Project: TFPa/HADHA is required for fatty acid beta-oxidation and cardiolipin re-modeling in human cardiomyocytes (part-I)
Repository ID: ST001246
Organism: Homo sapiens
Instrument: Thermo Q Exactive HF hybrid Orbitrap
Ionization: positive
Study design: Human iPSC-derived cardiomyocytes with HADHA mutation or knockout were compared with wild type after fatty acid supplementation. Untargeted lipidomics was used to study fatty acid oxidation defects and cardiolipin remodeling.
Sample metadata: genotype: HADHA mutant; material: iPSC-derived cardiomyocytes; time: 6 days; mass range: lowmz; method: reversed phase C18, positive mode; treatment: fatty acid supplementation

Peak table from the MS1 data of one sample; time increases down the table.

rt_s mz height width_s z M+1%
301 812.1468 6.6e5 3 - -
301 774.5421 5.9e5 4 - -
301 779.5751 5.3e5 2 - -
301 196.6497 4.8e5 4 - -
301 843.6325 4.6e5 3 - -
301 706.5381 3.8e5 4 - -
301 828.6243 3.8e5 3 - -
301 183.1397 2.5e5 4 - -
301 214.0775 1.0e6 9 - -
302 228.1050 2.9e5 3 - -
302 236.1675 4.2e5 4 - -
302 124.0869 2.7e5 10 - -
302 212.0741 2.6e5 3 - -
302 690.5070 1.1e6 9 1 47
302 747.6045 7.1e5 2 1 54
302 206.0892 6.8e5 8 - -
302 436.3419 5.5e5 3 - -
303 610.6247 7.0e5 3 1 40
303 736.5275 5.8e5 5 1 71
303 282.2792 3.1e5 8 - -
303 868.6432 2.2e5 2 - -
303 788.5159 2.0e6 3 1 42
303 797.5873 8.4e5 5 - -
303 281.1650 5.3e5 13 - -
304 596.6085 1.7e6 3 1 44
304 889.5800 1.2e6 6 1 47
304 758.4882 6.7e5 3 - -
304 554.5622 6.1e5 3 1 42
304 341.3050 5.6e5 4 - -
304 191.8869 4.1e5 3 - -
304 762.5815 3.7e5 3 - -
304 167.0339 3.1e5 2 - -
304 604.5378 2.8e5 3 - -
304 195.1225 2.8e5 6 - -
304 777.5636 2.6e5 3 - -
304 191.6312 9.5e5 4 - -
304 191.6364 8.2e5 4 - -
304 191.8907 7.2e5 4 - -
304 135.0837 5.3e5 8 - -
304 339.2894 5.0e5 5 - -
